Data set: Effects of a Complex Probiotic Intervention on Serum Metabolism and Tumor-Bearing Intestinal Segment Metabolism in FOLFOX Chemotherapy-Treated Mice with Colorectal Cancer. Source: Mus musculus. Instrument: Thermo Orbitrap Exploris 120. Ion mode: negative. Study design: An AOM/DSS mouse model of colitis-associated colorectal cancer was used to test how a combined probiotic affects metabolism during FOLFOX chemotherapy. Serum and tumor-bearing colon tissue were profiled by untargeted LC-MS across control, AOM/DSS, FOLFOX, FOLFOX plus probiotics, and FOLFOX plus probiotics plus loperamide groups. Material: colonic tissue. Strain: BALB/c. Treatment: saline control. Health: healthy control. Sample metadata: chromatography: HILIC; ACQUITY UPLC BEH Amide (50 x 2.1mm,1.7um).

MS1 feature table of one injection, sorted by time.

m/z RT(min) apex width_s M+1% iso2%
172.061 2.49 3.2e5 10 - -
474.042 2.49 3.1e5 3 - -
473.116 2.49 2.1e5 12 - -
457.234 2.49 1.6e5 5 - -
267.025 2.50 6.9e5 5 18 -
259.012 2.50 5.9e5 11 - -
272.033 2.50 3.4e5 13 - -
199.037 2.50 2.5e5 4 - -
309.279 2.50 1.9e5 66 - -
612.071 2.50 1.7e5 3 - -
537.036 2.50 1.6e5 3 - -
243.097 2.50 1.6e5 14 - -
317.147 2.50 1.6e5 3 - -
325.062 2.50 1.6e5 17 - -
302.096 2.50 1.4e5 9 - -
557.308 2.51 1.6e6 3 25 -
336.061 2.51 1.3e6 4 9 -
273.065 2.51 1.3e6 5 7 -
269.040 2.51 1.2e6 3 - -
162.055 2.51 9.3e5 3 - -
305.055 2.51 9.0e5 5 20 -
328.979 2.51 7.2e5 3 - -
226.082 2.51 7.0e5 7 - -
368.050 2.51 6.9e5 5 11 -
280.235 2.51 6.8e5 81 - -
321.050 2.51 6.4e5 5 - -
195.044 2.51 5.7e5 3 - -
344.953 2.51 4.9e5 3 - -
345.021 2.51 4.5e5 3 - -
228.063 2.51 4.5e5 5 - -
416.095 2.51 4.4e5 5 - -
393.239 2.51 4.3e5 5 18 -
379.066 2.51 4.1e5 3 - -
289.078 2.51 4.1e5 5 - -
292.129 2.51 3.8e5 3 - -
283.163 2.51 3.7e5 3 - -
429.061 2.51 3.6e5 6 - -
215.108 2.51 3.5e5 4 - -
261.054 2.51 3.4e5 7 - -
343.171 2.51 3.2e5 3 - -
